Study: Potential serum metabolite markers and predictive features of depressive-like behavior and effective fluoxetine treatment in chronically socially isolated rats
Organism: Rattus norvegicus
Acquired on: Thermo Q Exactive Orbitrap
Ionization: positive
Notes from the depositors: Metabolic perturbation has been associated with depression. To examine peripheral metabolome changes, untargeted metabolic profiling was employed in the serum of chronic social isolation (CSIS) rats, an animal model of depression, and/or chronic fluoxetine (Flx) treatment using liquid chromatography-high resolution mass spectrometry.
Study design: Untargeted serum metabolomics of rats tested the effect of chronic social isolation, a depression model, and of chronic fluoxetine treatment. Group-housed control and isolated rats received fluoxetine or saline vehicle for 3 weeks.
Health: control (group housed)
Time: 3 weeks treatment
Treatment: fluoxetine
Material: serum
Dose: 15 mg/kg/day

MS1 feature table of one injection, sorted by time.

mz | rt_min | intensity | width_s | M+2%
64.016 | 0.17 | 3.1e5 | 18 | -
83.057 | 0.17 | 2.0e5 | 21 | -
102.066 | 0.17 | 1.6e5 | 39 | -
67.042 | 0.17 | 1.5e5 | 49 | -
85.067 | 0.17 | 5.9e4 | 62 | -
82.048 | 0.29 | 2.0e5 | 24 | -
84.057 | 0.34 | 3.8e5 | 25 | -
64.016 | 0.34 | 1.7e5 | 29 | -
118.086 | 0.47 | 5.8e5 | 29 | -
108.068 | 0.47 | 3.3e5 | 29 | -
60.045 | 0.52 | 4.5e5 | 22 | -
83.053 | 0.52 | 4.9e4 | 46 | -
81.047 | 0.58 | 3.3e4 | 32 | -
118.086 | 0.64 | 5.4e5 | 14 | -
83.040 | 0.64 | 3.9e4 | 25 | -
896.768 | 0.82 | 6.1e5 | 14 | -
898.781 | 0.82 | 4.3e5 | 24 | -
83.051 | 0.82 | 7.9e4 | 24 | -
447.382 | 0.88 | 1.4e6 | 10 | -
599.502 | 0.88 | 1.4e5 | 20 | -
614.482 | 0.88 | 8.7e4 | 24 | -
738.600 | 0.93 | 1.7e6 | 10 | -
209.153 | 0.93 | 1.6e6 | 17 | -
671.573 | 0.93 | 1.3e6 | 10 | -
319.226 | 0.93 | 1.2e6 | 17 | -
445.366 | 0.93 | 1.1e6 | 10 | -
335.220 | 0.93 | 9.9e5 | 10 | -
117.070 | 0.93 | 9.8e5 | 13 | -
119.085 | 0.93 | 9.5e5 | 13 | -
315.194 | 0.93 | 7.5e5 | 10 | -
706.610 | 0.93 | 7.1e5 | 13 | -
152.070 | 0.93 | 7.0e5 | 13 | -
333.205 | 0.93 | 6.9e5 | 10 | -
147.116 | 0.93 | 6.5e5 | 13 | -
175.148 | 0.93 | 5.9e5 | 17 | -
351.215 | 0.93 | 5.8e5 | 10 | -
115.054 | 0.93 | 5.7e5 | 13 | -
128.062 | 0.93 | 5.4e5 | 13 | -
133.101 | 0.93 | 5.3e5 | 10 | -
165.091 | 0.93 | 5.2e5 | 13 | -
105.070 | 0.93 | 5.1e5 | 10 | -
129.069 | 0.93 | 4.9e5 | 17 | -
233.153 | 0.93 | 4.9e5 | 10 | -
149.096 | 0.93 | 4.7e5 | 10 | -
135.116 | 0.93 | 4.5e5 | 10 | -
121.101 | 0.93 | 4.3e5 | 10 | -
145.101 | 0.93 | 4.0e5 | 10 | -
143.085 | 0.93 | 3.7e5 | 10 | -
193.158 | 0.93 | 3.5e5 | 13 | -
109.101 | 0.93 | 3.4e5 | 17 | -
123.116 | 0.93 | 3.1e5 | 20 | -
219.137 | 0.93 | 3.0e5 | 17 | -
132.080 | 0.93 | 2.9e5 | 13 | -
181.122 | 0.93 | 2.8e5 | 13 | -
135.080 | 0.93 | 2.8e5 | 13 | -
219.174 | 0.93 | 2.6e5 | 13 | -
141.069 | 0.93 | 2.5e5 | 13 | -
151.075 | 0.93 | 2.5e5 | 17 | -
121.064 | 0.93 | 2.3e5 | 10 | -
151.111 | 0.93 | 2.1e5 | 13 | -
195.101 | 0.93 | 2.0e5 | 10 | -
137.096 | 0.93 | 1.6e5 | 10 | -
125.015 | 0.93 | 1.5e5 | 20 | -
846.750 | 0.93 | 1.4e5 | 17 | -
200.164 | 0.93 | 1.2e5 | 20 | -
167.106 | 0.93 | 1.1e5 | 20 | -
147.091 | 0.93 | 9.9e4 | 31 | -
183.101 | 0.99 | 1.0e6 | 13 | -
169.085 | 0.99 | 7.3e5 | 17 | -
123.080 | 0.99 | 4.0e5 | 13 | -
168.101 | 0.99 | 4.0e5 | 10 | -
171.149 | 0.99 | 3.8e5 | 17 | -
217.122 | 0.99 | 3.5e5 | 17 | -
139.111 | 0.99 | 2.7e5 | 20 | -
83.049 | 0.99 | 2.5e5 | 20 | -
570.455 | 0.99 | 2.5e5 | 17 | -
224.127 | 0.99 | 2.1e5 | 20 | -
177.091 | 0.99 | 2.1e5 | 13 | -
197.117 | 0.99 | 2.0e5 | 17 | -
194.117 | 0.99 | 2.0e5 | 20 | -
195.137 | 0.99 | 1.6e5 | 17 | -
251.184 | 0.99 | 1.5e5 | 20 | -
109.065 | 0.99 | 1.1e5 | 17 | -
209.117 | 0.99 | 1.1e5 | 17 | -
277.143 | 0.99 | 1.1e5 | 20 | -
111.080 | 0.99 | 9.9e4 | 27 | -
328.320 | 0.99 | 8.1e4 | 24 | -
171.138 | 0.99 | 8.0e4 | 31 | -
83.068 | 0.99 | 7.6e4 | 34 | -
99.080 | 1.04 | 1.7e6 | 10 | -
60.045 | 1.04 | 1.4e6 | 14 | -
74.060 | 1.04 | 1.3e6 | 20 | -
283.174 | 1.04 | 1.1e6 | 10 | -
61.040 | 1.04 | 1.1e6 | 17 | -
114.091 | 1.04 | 8.9e5 | 17 | -
84.057 | 1.04 | 7.5e5 | 49 | -
132.102 | 1.04 | 7.2e5 | 141 | -
179.117 | 1.04 | 7.1e5 | 10 | -
874.781 | 1.04 | 4.7e5 | 24 | -
226.143 | 1.04 | 3.8e5 | 10 | -
84.081 | 1.04 | 3.0e5 | 27 | -
212.127 | 1.04 | 2.3e5 | 14 | -
848.766 | 1.04 | 2.0e5 | 24 | -
125.096 | 1.04 | 1.9e5 | 10 | -
67.042 | 1.04 | 1.8e5 | 24 | -
128.070 | 1.04 | 1.7e5 | 20 | -
128.107 | 1.04 | 1.5e5 | 20 | -
154.086 | 1.04 | 1.4e5 | 10 | -
196.133 | 1.04 | 1.4e5 | 24 | -
83.063 | 1.10 | 5.5e5 | 17 | -
876.796 | 1.10 | 3.1e5 | 14 | -
627.533 | 1.10 | 3.1e5 | 20 | -
476.305 | 1.10 | 2.8e5 | 10 | -
208.133 | 1.10 | 2.7e5 | 14 | -
170.117 | 1.10 | 2.5e5 | 14 | -
206.117 | 1.10 | 1.1e5 | 14 | -
192.105 | 1.10 | 9.2e4 | 10 | -
250.179 | 1.10 | 8.4e4 | 20 | -
220.133 | 1.10 | 7.5e4 | 10 | -
294.205 | 1.10 | 6.9e4 | 21 | -
200.128 | 1.10 | 6.1e4 | 10 | -
223.168 | 1.16 | 1.2e6 | 10 | -
386.135 | 1.16 | 8.3e5 | 24 | -
167.117 | 1.16 | 4.7e5 | 14 | -
207.038 | 1.16 | 3.1e5 | 14 | -
192.138 | 1.16 | 2.5e5 | 17 | -
137.071 | 1.16 | 2.0e5 | 14 | -
296.134 | 1.16 | 1.3e5 | 14 | -
108.080 | 1.16 | 9.7e4 | 20 | -
110.096 | 1.16 | 3.9e4 | 14 | -
301.215 | 1.21 | 2.8e5 | 14 | -
388.132 | 1.21 | 2.4e5 | 24 | -
216.101 | 1.21 | 1.8e5 | 17 | -
150.091 | 1.21 | 1.2e5 | 17 | -
183.101 | 1.27 | 9.3e5 | 14 | -
88.039 | 1.27 | 5.1e5 | 82 | -
111.055 | 1.27 | 2.8e5 | 17 | -
151.086 | 1.27 | 2.5e5 | 14 | -
504.321 | 1.27 | 1.3e5 | 23 | -
158.096 | 1.27 | 1.3e5 | 17 | -
139.050 | 1.27 | 5.7e4 | 20 | -
100.039 | 1.27 | 4.3e4 | 47 | -
138.055 | 1.33 | 3.2e5 | 17 | -
335.220 | 1.33 | 2.3e5 | 13 | -
228.159 | 1.33 | 1.5e5 | 17 | -
165.102 | 1.33 | 1.3e5 | 26 | -
386.252 | 1.33 | 1.1e5 | 13 | -
178.086 | 1.33 | 9.5e4 | 43 | -
138.091 | 1.33 | 9.4e4 | 24 | -
130.061 | 1.33 | 9.1e4 | 17 | -
166.086 | 1.39 | 1.7e6 | 13 | -
196.096 | 1.39 | 9.4e5 | 20 | -
161.070 | 1.39 | 7.9e5 | 13 | -
205.041 | 1.39 | 7.9e5 | 13 | -
177.046 | 1.39 | 6.6e5 | 13 | -
200.127 | 1.39 | 6.4e5 | 17 | -
120.080 | 1.39 | 6.4e5 | 13 | -
154.049 | 1.39 | 6.0e5 | 17 | -
251.084 | 1.39 | 5.9e5 | 20 | -
252.158 | 1.39 | 5.8e5 | 20 | -
351.215 | 1.39 | 5.1e5 | 20 | -
230.138 | 1.39 | 3.7e5 | 10 | -
214.143 | 1.39 | 3.7e5 | 17 | -
227.138 | 1.39 | 3.4e5 | 13 | -
267.170 | 1.39 | 2.8e5 | 13 | -
270.169 | 1.39 | 2.7e5 | 20 | -
163.030 | 1.39 | 2.6e5 | 17 | -
154.086 | 1.39 | 2.6e5 | 13 | -
179.025 | 1.39 | 2.4e5 | 30 | -
142.077 | 1.39 | 2.2e5 | 17 | -
180.101 | 1.39 | 2.2e5 | 33 | -
341.210 | 1.39 | 2.1e5 | 13 | -
190.086 | 1.39 | 2.1e5 | 10 | -
242.138 | 1.39 | 2.1e5 | 13 | -
141.069 | 1.39 | 2.0e5 | 13 | -
228.122 | 1.39 | 2.0e5 | 13 | -
254.174 | 1.39 | 1.8e5 | 10 | -
224.127 | 1.39 | 1.8e5 | 13 | -
241.154 | 1.39 | 1.8e5 | 27 | -
128.062 | 1.39 | 1.6e5 | 13 | -
237.123 | 1.39 | 1.6e5 | 26 | -
155.117 | 1.39 | 1.5e5 | 17 | -
165.091 | 1.39 | 1.5e5 | 13 | -
221.128 | 1.39 | 1.5e5 | 13 | -
226.107 | 1.39 | 1.5e5 | 23 | -
222.112 | 1.39 | 1.3e5 | 13 | -
238.062 | 1.39 | 1.1e5 | 24 | -
286.164 | 1.39 | 1.1e5 | 13 | -
264.158 | 1.39 | 1.0e5 | 10 | -
192.101 | 1.39 | 8.4e4 | 23 | -
237.148 | 1.39 | 7.0e4 | 13 | -
128.081 | 1.39 | 5.8e4 | 43 | -
255.158 | 1.39 | 5.1e4 | 26 | -
195.122 | 1.44 | 1.6e6 | 13 | 8
130.065 | 1.44 | 1.6e6 | 19 | -
140.107 | 1.44 | 9.6e5 | 13 | -
134.096 | 1.44 | 5.5e5 | 10 | -
151.096 | 1.44 | 5.4e5 | 16 | -
184.096 | 1.44 | 4.6e5 | 13 | -
130.086 | 1.44 | 4.5e5 | 122 | -
